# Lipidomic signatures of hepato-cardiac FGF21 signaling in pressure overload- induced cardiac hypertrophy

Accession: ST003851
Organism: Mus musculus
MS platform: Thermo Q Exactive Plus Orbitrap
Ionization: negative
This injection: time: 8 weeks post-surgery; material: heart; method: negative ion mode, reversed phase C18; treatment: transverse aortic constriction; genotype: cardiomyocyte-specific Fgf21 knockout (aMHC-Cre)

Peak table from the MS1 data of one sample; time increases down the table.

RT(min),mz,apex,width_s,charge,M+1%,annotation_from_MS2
13.97,709.611,2.3e6,4,1,43,
13.97,806.598,5.8e5,3,1,58,
13.97,682.592,4.3e5,3,-,-,
13.99,666.605,1.2e7,3,1,42,
13.99,683.595,3.4e6,3,1,38,
13.99,780.583,7.2e5,3,1,53,
13.99,656.576,5.5e5,3,1,36,
14.01,856.690,4.3e5,4,1,57,
14.05,850.635,6.0e5,4,1,48,PE 44:4; C49H90NO8P [M-H]-
14.06,1052.771,4.9e5,5,1,70,
14.08,692.621,4.7e6,3,1,47,
14.08,709.611,1.6e6,3,1,50,
14.16,873.708,8.8e5,7,1,48,
14.16,244.823,4.5e5,56,-,-,
14.28,680.621,5.3e6,5,1,46,
14.28,697.611,1.6e6,4,1,49,
14.30,1009.750,5.8e5,5,1,61,C58H106O11P-
14.32,243.899,1.3e7,43,-,-,
14.32,245.895,4.8e6,43,-,-,
14.32,244.897,4.3e6,38,1,5,
14.32,198.903,1.5e6,38,-,-,
14.32,1028.771,1.3e6,4,1,68,
14.32,217.878,1.1e6,8,-,-,
14.32,200.858,1.0e6,52,-,-,
14.32,171.884,6.2e5,11,-,-,
14.32,247.892,6.2e5,43,-,-,
14.32,190.858,4.8e5,5,-,-,
14.42,156.894,5.4e5,18,-,-,
14.43,246.824,6.2e5,56,-,-,
14.49,190.887,6.0e5,35,-,-,
14.50,198.941,4.6e5,85,-,-,
14.54,694.637,7.4e6,4,1,47,
14.54,711.627,2.4e6,4,1,40,
14.54,808.614,6.2e5,4,1,56,
14.71,206.850,5.2e5,7,-,-,
14.73,243.899,1.7e7,4,-,-,
14.73,245.895,6.4e6,4,-,-,
14.73,244.897,4.7e6,4,1,7,
14.73,180.859,1.7e6,8,-,-,
14.73,198.903,1.7e6,4,-,-,
14.73,217.878,1.5e6,4,-,-,
14.73,178.858,1.3e6,8,-,-,
14.73,177.859,1.3e6,7,-,-,
14.73,174.860,1.1e6,9,-,-,
14.73,212.849,1.0e6,8,-,-,
14.73,247.892,8.7e5,5,-,-,
14.73,171.884,8.6e5,4,-,-,
14.73,216.880,8.0e5,4,-,-,
14.73,190.858,7.9e5,4,-,-,
14.73,207.878,7.6e5,5,-,-,
14.73,210.848,6.9e5,9,-,-,
14.73,182.861,6.6e5,8,-,-,
14.73,179.859,6.5e5,11,-,-,
14.73,209.849,6.3e5,9,-,-,
14.73,176.858,5.6e5,10,-,-,
14.73,182.856,5.6e5,8,-,-,
14.73,205.877,5.4e5,4,-,-,
14.73,192.855,5.1e5,4,-,-,
14.73,204.878,4.5e5,5,-,-,
14.73,201.879,4.4e5,5,-,-,
14.73,161.912,4.3e5,4,-,-,
14.74,794.622,6.3e5,4,1,54,
14.79,1445.951,6.2e5,5,1,93,
14.83,1495.966,5.0e6,5,1,89,
14.93,243.899,5.3e5,6,-,-,
14.96,1471.966,9.0e5,5,1,92,
14.97,1421.951,6.8e5,6,1,93,
15.01,745.611,7.5e5,8,1,39,
15.02,1447.966,2.1e7,5,1,87,
15.02,723.480,1.2e6,5,2,77,
15.10,1473.982,1.9e6,5,1,90,
15.10,1497.981,9.1e5,6,1,73,
15.19,325.185,2.5e6,79,-,-,
15.22,243.899,1.1e6,5,-,-,
15.22,245.895,4.5e5,5,-,-,
15.23,212.849,5.9e5,9,-,-,
15.27,326.188,5.0e5,136,-,-,
15.30,1449.982,6.0e6,6,1,87,
15.33,1477.001,8.2e5,7,-,-,
15.36,1475.997,8.5e5,8,-,-,
15.38,325.185,2.6e6,11,-,-,
15.57,1451.997,1.0e6,8,1,92,
15.67,177.859,9.7e5,30,-,-,
15.67,174.860,9.0e5,29,-,-,
15.67,182.861,6.0e5,18,-,-,
15.67,182.856,4.3e5,45,-,-,
15.69,180.859,1.3e6,200,-,-,
15.69,212.849,8.3e5,29,-,-,
15.69,206.850,5.2e5,26,-,-,
15.69,176.858,4.8e5,8,-,-,
15.92,325.185,2.7e6,32,-,-,
16.01,243.899,1.2e7,9,-,-,
16.01,245.895,4.8e6,8,-,-,
16.01,244.897,3.3e6,8,1,6,
16.01,217.878,1.2e6,8,-,-,
16.01,198.904,1.2e6,9,-,-,
16.01,172.097,1.2e6,222,-,-,
16.01,171.884,7.4e5,8,-,-,
16.01,190.858,7.2e5,8,-,-,
16.01,216.880,6.8e5,8,-,-,
16.01,247.892,6.5e5,9,-,-,
16.01,200.858,6.2e5,33,-,-,
16.01,207.878,6.0e5,10,-,-,
16.01,192.855,5.8e5,6,-,-,
16.01,210.848,5.6e5,46,-,-,
16.01,209.849,5.4e5,44,-,-,
16.01,197.851,4.6e5,9,-,-,
16.01,170.832,4.4e5,8,-,-,
16.01,205.877,4.3e5,8,-,-,
16.09,325.185,3.2e6,22,-,-,
16.22,729.616,4.7e5,5,1,42,
16.33,197.807,1.2e6,161,-,-,
16.33,178.858,9.4e5,146,-,-,
16.33,195.810,8.1e5,163,-,-,
16.33,199.804,6.1e5,12,-,-,
16.33,179.859,6.0e5,19,-,-,
16.33,192.855,4.2e5,6,-,-,
16.44,325.185,3.4e6,16,-,-,
16.44,745.611,8.5e5,5,1,45,
16.44,729.616,6.5e5,5,1,54,
16.70,325.185,3.0e6,8,-,-,
16.95,325.185,3.5e6,17,-,-,
17.86,265.148,5.6e5,101,-,-,
18.20,325.185,4.3e6,70,-,-,
18.37,297.153,1.7e6,146,-,-,C16H25O3S-
18.83,762.601,7.4e5,87,1,51,
18.85,311.169,4.8e6,123,1,18,C17H27O3S-
18.85,265.148,7.8e5,55,1,15,
18.85,311.164,6.8e5,66,1,15,
18.86,325.185,6.4e6,41,1,17,
18.86,339.201,3.7e6,103,1,19,
18.86,297.153,2.2e6,29,1,18,
18.90,158.081,1.2e6,242,-,-,
18.98,231.931,5.6e5,5,-,-,
19.09,201.940,7.9e5,17,-,-,
19.09,203.940,4.8e5,12,-,-,
19.11,204.940,1.3e6,15,-,-,
19.11,202.939,8.4e5,15,-,-,
19.11,198.941,7.6e5,15,-,-,
19.11,206.942,4.7e5,16,-,-,
19.11,200.939,4.5e5,17,-,-,
19.11,159.884,4.4e5,6,-,-,
19.16,189.888,4.3e5,8,-,-,
19.17,159.884,4.9e5,23,-,-,
19.17,155.886,4.4e5,17,-,-,
19.19,164.894,6.1e5,48,-,-,
19.19,158.885,4.5e5,10,-,-,
19.21,186.887,4.2e5,13,-,-,
19.38,189.888,4.7e5,19,-,-,
19.38,158.885,4.5e5,10,-,-,
19.51,189.888,4.2e5,5,-,-,
19.52,159.884,4.4e5,14,-,-,
19.68,201.858,5.1e5,39,-,-,
19.69,186.887,4.7e5,8,-,-,
19.73,189.888,4.4e5,11,-,-,
